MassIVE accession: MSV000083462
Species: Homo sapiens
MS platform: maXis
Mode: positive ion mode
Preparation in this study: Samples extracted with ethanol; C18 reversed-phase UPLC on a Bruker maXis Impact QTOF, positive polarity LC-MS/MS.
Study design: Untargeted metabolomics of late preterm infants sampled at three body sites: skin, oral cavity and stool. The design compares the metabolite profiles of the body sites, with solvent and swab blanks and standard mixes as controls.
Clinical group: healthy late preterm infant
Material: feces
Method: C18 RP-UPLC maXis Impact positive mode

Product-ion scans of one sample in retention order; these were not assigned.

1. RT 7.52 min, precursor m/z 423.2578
134.9864 9
152.9973 47
162.9822 36
180.9929 100
181.9975 4
199.0042 17
237.0563 4

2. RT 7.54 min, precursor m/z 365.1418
105.0342 8
163.0336 5
207.0547 5
251.0833 7
362.2401 5
362.7395 13
363.2430 5
365.1417 100

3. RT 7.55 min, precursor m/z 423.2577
89.0621 5
133.0875 4
134.9866 15
152.9971 47
153.9994 3
162.9828 40
180.9932 100
181.9962 5
199.0025 21
237.0562 3

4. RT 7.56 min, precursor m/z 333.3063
89.0593 6
105.0342 32
149.0619 100
150.0662 13

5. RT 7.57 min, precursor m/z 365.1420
105.0360 15
207.0573 6
243.1018 7
362.7398 7
365.1405 100

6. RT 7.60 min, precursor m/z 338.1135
95.0898 21
149.0163 19
233.0745 20
251.0837 37
277.0992 19
338.1115 100

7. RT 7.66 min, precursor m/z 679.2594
337.1103 50
338.1127 9
365.1414 100
366.1455 24
367.1458 5
677.4869 38

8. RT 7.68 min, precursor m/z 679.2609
184.0779 3
337.1101 50
338.1124 9
365.1416 100
366.1449 21
367.1469 3
677.4898 38

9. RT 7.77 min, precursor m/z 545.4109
233.0832 4
337.1110 12
543.3912 3
545.4086 100

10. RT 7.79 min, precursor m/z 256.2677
88.0774 11
102.0932 9
116.1087 4
256.2687 100

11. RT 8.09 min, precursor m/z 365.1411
243.1035 7
319.2032 4
337.2123 15
355.2234 4
365.1414 100

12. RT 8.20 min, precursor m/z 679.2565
337.1105 62
338.1126 11
365.1406 100
366.1457 28

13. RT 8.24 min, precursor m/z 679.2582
184.0766 4
337.1100 56
338.1118 12
365.1415 100
366.1439 27
367.1461 4

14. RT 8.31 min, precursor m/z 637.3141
147.1179 8
337.0268 26
393.0922 42
394.0946 7
469.1208 8
525.1852 28
526.1908 9
581.2491 100
582.2541 36
637.3126 34

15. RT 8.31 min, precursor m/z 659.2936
337.1121 8
365.1491 6
657.4666 15
659.2947 100

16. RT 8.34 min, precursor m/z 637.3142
337.0319 35
338.1113 6
393.0915 51
525.1865 48
526.1816 7
581.2523 100
582.2513 32
583.2494 6
635.4348 6
637.3146 37

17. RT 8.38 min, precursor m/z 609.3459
117.0924 4
175.1360 4
331.2204 5
337.1148 7
609.3505 100

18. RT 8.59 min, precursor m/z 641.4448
337.1092 6
563.3763 4
641.4423 100

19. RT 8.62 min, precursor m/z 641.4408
117.0913 2
337.1110 8
639.8992 2
641.4436 100

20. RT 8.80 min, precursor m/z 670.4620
175.1372 3
262.2555 3
263.2390 3
280.2680 7
447.3003 5
621.4139 3
650.6157 7
651.6099 3
670.4629 100

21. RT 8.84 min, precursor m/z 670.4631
117.0896 3
175.1343 3
262.2545 3
280.2708 3
337.1112 3
447.2980 3
505.3369 2
650.6177 3
651.6231 4
670.4636 100

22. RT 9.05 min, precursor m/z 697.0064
99.0847 67
117.0929 48
175.1353 58
184.0751 59
186.1260 55
337.1087 53
389.2520 50
447.2970 65
505.3399 100
679.4617 81

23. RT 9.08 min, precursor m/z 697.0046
157.1027 48
184.0754 93
233.1788 54
291.2230 42
313.2012 68
337.1089 65
389.2520 79
390.2569 47
447.3013 100
563.3806 47

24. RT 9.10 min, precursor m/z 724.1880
146.9831 25
184.0759 33
409.2726 17
438.2876 17
467.3185 14
542.4980 100
543.5009 36
666.4854 86
667.4885 35
679.4615 19

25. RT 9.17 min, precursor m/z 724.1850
117.0917 27
175.1328 32
184.0760 65
186.1268 29
389.2555 39
438.2893 28
542.5011 71
543.4969 32
666.4929 100
667.4976 38

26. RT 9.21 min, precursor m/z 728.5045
184.0753 17
542.4923 10
543.5026 7
666.4886 9
725.5051 53
725.8388 63
726.1722 49
726.5068 19
726.8427 9
728.5033 100

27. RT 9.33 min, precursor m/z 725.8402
117.0930 6
184.0778 7
409.2682 6
438.2905 8
447.2992 7
467.8156 6
496.3371 10
679.4710 7
723.3946 8
725.8387 100

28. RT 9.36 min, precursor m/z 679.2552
264.2708 3
337.1094 43
338.1151 10
365.1397 100
366.1443 22
538.5250 8

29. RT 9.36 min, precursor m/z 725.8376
117.0909 5
175.1359 5
409.2679 5
438.2938 6
467.3144 6
542.4970 5
563.3808 7
621.4227 5
679.4672 6
725.8371 100

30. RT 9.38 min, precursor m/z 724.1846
117.0912 68
175.1347 67
380.2471 59
438.2964 74
447.2942 81
467.3108 81
496.3358 100
505.3380 69
666.4881 74
679.4604 89

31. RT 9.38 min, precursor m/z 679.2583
138.0558 3
264.2734 5
337.1078 51
338.1113 15
365.1395 100
366.1434 21
367.1403 4
538.5266 10
664.6304 3

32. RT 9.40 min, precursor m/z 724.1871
380.2562 66
409.2720 72
447.3008 100
467.3122 67
496.3340 75
496.8337 54
505.3401 69
525.3582 93
563.3787 66
621.4218 63

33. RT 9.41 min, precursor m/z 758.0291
117.0932 4
146.9853 3
175.1329 5
184.0749 8
186.1255 3
389.2528 4
447.2957 5
505.3413 3
679.4646 4
758.0260 100

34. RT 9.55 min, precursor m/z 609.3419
266.2892 6
284.3008 5
337.1103 4
338.1055 3
594.5816 10
595.5939 4
609.3435 100

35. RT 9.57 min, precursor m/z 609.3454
264.2733 5
266.2851 11
284.2954 4
594.5831 22
609.3442 100

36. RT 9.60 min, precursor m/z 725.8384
409.2695 5
409.7741 4
438.2911 9
467.3103 5
496.3346 6
505.3378 5
525.3510 7
621.4230 4
679.4662 6
725.8386 100

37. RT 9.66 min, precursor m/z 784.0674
117.0914 78
175.1345 51
186.1262 50
389.2571 57
447.2953 77
505.3376 100
563.3834 62
621.4260 53
679.4642 57
737.5116 49

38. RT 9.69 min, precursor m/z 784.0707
117.0924 91
157.1250 55
175.1347 55
233.1799 55
389.2551 57
447.2991 85
505.3395 100
621.4247 91
679.4645 56
725.8382 60

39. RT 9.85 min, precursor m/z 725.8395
175.1325 5
186.1250 4
409.2713 6
438.2977 8
467.3128 8
496.3340 5
525.3557 5
621.4205 5
679.4612 5
725.8372 100

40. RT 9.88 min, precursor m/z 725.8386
115.0783 5
389.2514 7
409.2712 7
438.2900 6
447.3003 5
467.3121 6
496.3367 7
505.3377 6
679.4608 5
725.8364 100

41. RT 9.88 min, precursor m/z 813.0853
117.0901 79
157.1060 49
175.1347 82
331.2074 45
389.2562 80
447.2993 77
505.3369 100
563.3769 94
621.4194 60
679.4678 87

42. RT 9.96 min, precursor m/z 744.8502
117.0916 10
337.1068 7
389.2527 7
409.2704 7
438.2957 9
447.2981 7
467.3055 7
496.3371 8
621.4174 6
744.8486 100

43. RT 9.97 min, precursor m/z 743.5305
99.0813 50
117.0914 50
175.1341 45
389.2577 60
409.2635 49
438.2939 80
496.3368 100
563.3880 48
583.9005 47
679.4679 77

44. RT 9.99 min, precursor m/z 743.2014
117.0932 65
389.2552 65
409.2699 100
438.2917 79
447.2958 95
467.3147 78
467.8051 56
496.3399 49
525.8491 52
737.5026 96

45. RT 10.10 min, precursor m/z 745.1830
117.0924 6
380.2496 7
389.2546 6
409.2689 6
438.2909 12
467.3144 8
496.3315 11
525.3548 7
621.4232 6
745.1848 100

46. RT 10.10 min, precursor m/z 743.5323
117.0919 74
409.2694 100
438.2910 73
438.7962 70
447.2940 100
467.3137 100
467.8162 82
496.8347 72
679.4628 75
737.5131 78

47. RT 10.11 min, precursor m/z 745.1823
186.1255 6
409.2689 7
438.2906 10
447.2964 5
467.3144 5
496.3363 7
525.3574 6
554.3730 5
737.5066 6
745.1838 100

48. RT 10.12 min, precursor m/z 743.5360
117.0929 49
175.1340 51
409.2731 53
438.2863 48
467.3123 100
496.3327 75
496.8413 48
621.4259 55
679.4733 53
737.5066 48

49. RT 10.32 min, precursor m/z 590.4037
174.0752 5
177.1257 5
247.2467 6
265.2554 9
311.2913 5
337.1066 4
365.1385 6
505.3419 6
587.5537 5
590.4050 100

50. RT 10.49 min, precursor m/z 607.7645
174.0746 51
175.1330 50
177.1291 47
263.1673 44
380.2469 56
389.2551 100
409.2698 45
447.2987 62
505.3286 88
563.3885 59

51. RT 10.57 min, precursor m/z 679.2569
337.1067 54
338.1095 11
365.0591 4
365.1376 100
366.1415 24
367.1443 6

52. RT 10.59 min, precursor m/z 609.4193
117.0934 6
215.1457 5
278.2851 11
290.1628 6
409.2695 7
447.2986 12
563.3840 8
607.3315 6
609.4176 100

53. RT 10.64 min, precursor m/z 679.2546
264.2691 4
337.1083 51
338.1100 18
365.1386 100
366.1416 27

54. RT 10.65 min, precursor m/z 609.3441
117.0936 4
278.2832 5
609.3432 100

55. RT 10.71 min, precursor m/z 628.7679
186.1246 5
249.0645 4
317.1746 5
389.2497 7
438.2863 5
447.3014 7
448.2924 4
563.3788 6
621.4169 5
628.7637 100

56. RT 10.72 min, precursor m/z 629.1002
117.0913 4
174.0743 4
389.2536 9
438.7970 3
447.2936 4
496.3318 3
505.3361 6
563.3747 5
621.4239 6
629.0978 100

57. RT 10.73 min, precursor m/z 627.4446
389.2586 10
438.2863 9
467.3152 7
496.3369 10
525.3540 7
542.0139 10
563.3800 7
621.4238 15
624.0347 100
625.0366 19

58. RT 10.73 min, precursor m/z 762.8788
117.0919 100
175.1343 55
313.2020 57
380.2504 94
438.2895 100
505.3371 53
525.3513 69
554.3766 54
621.4277 52
737.5045 52

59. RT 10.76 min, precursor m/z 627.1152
389.2503 6
409.2706 8
447.2902 8
467.3110 8
496.3303 6
505.3370 9
542.0080 9
623.0301 12
624.0364 100
625.0447 15

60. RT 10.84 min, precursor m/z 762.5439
117.0908 90
175.1360 100
186.1237 55
409.2644 53
438.2904 67
467.3116 71
496.3275 63
505.3373 79
525.3526 67
621.4207 74

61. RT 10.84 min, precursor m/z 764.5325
117.0908 11
380.2440 8
409.2692 10
438.2912 12
438.7903 8
467.3177 10
496.3290 9
679.4636 8
737.5059 8
764.5297 100

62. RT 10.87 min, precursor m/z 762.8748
117.0910 90
175.1328 100
389.2531 86
447.2959 85
467.3142 85
496.3369 85
525.3532 80
563.3787 77
621.4172 72
737.5083 76

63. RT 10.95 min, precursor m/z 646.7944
117.0919 32
186.1265 17
337.1072 100
351.2237 22
389.2480 23
438.2881 20
447.2970 60
505.3349 33
563.3785 27
621.4153 42

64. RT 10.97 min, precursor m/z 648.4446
175.1354 5
337.1065 28
351.2258 5
389.2534 7
438.2932 6
447.2970 10
467.3073 6
505.3407 5
563.3757 6
648.4468 100

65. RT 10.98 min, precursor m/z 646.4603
117.0925 66
337.1073 100
389.2528 67
438.2902 84
447.2990 91
467.3144 64
496.3309 57
505.3375 77
563.3809 65
621.4196 77

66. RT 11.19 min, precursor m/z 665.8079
380.2411 54
389.2548 70
409.2696 93
409.7612 69
438.2896 77
447.3033 87
496.3324 66
505.3343 67
563.3750 70
621.4186 100

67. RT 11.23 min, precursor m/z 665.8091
117.0913 55
186.1241 40
215.1463 46
380.2471 46
389.2531 56
409.2627 46
438.2922 74
447.2945 100
505.3363 61
563.3818 65

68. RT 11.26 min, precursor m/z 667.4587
117.0918 5
380.2454 4
389.2537 5
409.2697 7
447.2939 8
467.3095 7
505.3392 6
563.3831 4
621.4220 5
667.4607 100

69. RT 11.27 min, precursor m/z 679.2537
337.1076 51
338.1110 13
365.1382 100
366.1422 29

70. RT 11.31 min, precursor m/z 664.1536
117.0920 43
389.2505 53
409.2737 72
409.7715 45
438.2888 49
447.2953 100
467.3124 46
505.3341 75
563.3734 52
621.4180 78

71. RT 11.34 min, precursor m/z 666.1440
117.0915 61
175.1323 83
389.2553 94
438.2915 100
447.2962 91
467.3104 71
496.3337 78
505.3355 69
525.3541 58
621.4203 84

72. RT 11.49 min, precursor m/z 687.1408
117.0905 5
380.2465 6
409.2651 5
447.2986 5
467.3217 4
496.3279 4
563.3738 6
621.4169 4
679.4618 4
687.1381 100

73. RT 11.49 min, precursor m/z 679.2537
175.1333 3
264.2714 3
337.1071 39
338.1104 11
365.1375 100
366.1420 17
367.1404 4
400.2620 3
409.2686 4
447.2938 4

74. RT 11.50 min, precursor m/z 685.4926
175.1373 65
389.2571 92
438.2869 67
447.2940 67
467.3211 75
505.3408 80
525.3470 69
563.3776 79
621.4167 100
679.4531 65

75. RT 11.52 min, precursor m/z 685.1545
175.1347 45
186.1262 42
389.2501 63
409.2647 72
438.2874 75
447.2908 100
496.3416 53
505.3396 59
525.3523 42
679.4583 61

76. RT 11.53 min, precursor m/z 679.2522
115.9657 5
337.0574 4
337.1067 50
338.1077 8
365.1381 100
366.1426 16
409.2735 5
439.2971 3
447.2966 7
563.3840 4

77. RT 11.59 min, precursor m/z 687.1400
380.2504 4
389.2556 6
409.2671 8
438.2901 5
438.7995 4
447.2920 4
496.3271 4
563.3726 4
679.4601 4
687.1413 100

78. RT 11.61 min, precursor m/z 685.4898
380.2491 100
389.2503 79
409.2686 66
438.2955 69
447.2913 93
467.3120 97
496.3377 73
505.3365 99
621.4128 88
679.4662 73

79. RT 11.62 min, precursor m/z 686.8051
380.2480 5
409.2690 6
438.7941 5
447.2947 6
467.3120 5
505.3359 6
563.3762 4
621.4229 4
679.4638 6
686.8054 100

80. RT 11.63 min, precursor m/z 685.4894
117.0915 55
380.2492 72
389.2531 100
409.2679 90
438.2888 82
447.2945 78
496.3346 80
505.3369 77
563.3732 74
621.4203 82

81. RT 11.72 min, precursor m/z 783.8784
117.0901 6
175.1339 5
380.2496 6
447.2988 10
467.3107 9
505.3386 8
525.3537 7
554.3785 5
737.4976 7
783.8769 100

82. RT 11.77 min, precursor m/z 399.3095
116.9729 6
117.9605 6
133.9756 5
230.0742 6
399.3102 100

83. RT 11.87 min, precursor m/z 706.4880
117.0900 4
175.1337 5
365.1370 35
366.1406 8
447.2917 4
467.3150 5
496.3307 4
554.3784 5
563.3764 4
706.4890 100

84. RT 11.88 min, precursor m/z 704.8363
365.1367 100
366.1426 24
380.2544 17
409.2695 18
438.2900 21
447.2947 27
467.8068 17
496.3315 24
563.3777 20
679.4601 19

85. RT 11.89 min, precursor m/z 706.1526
365.1373 26
366.1419 5
380.7460 3
409.2679 4
438.2921 4
447.2971 4
467.3112 5
496.3352 4
679.4577 4
706.1530 100

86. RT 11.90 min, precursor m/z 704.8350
117.0896 21
186.1225 18
365.1370 100
366.1405 16
409.2705 16
438.2950 39
447.2919 17
467.3119 19
496.3274 18
525.3624 19
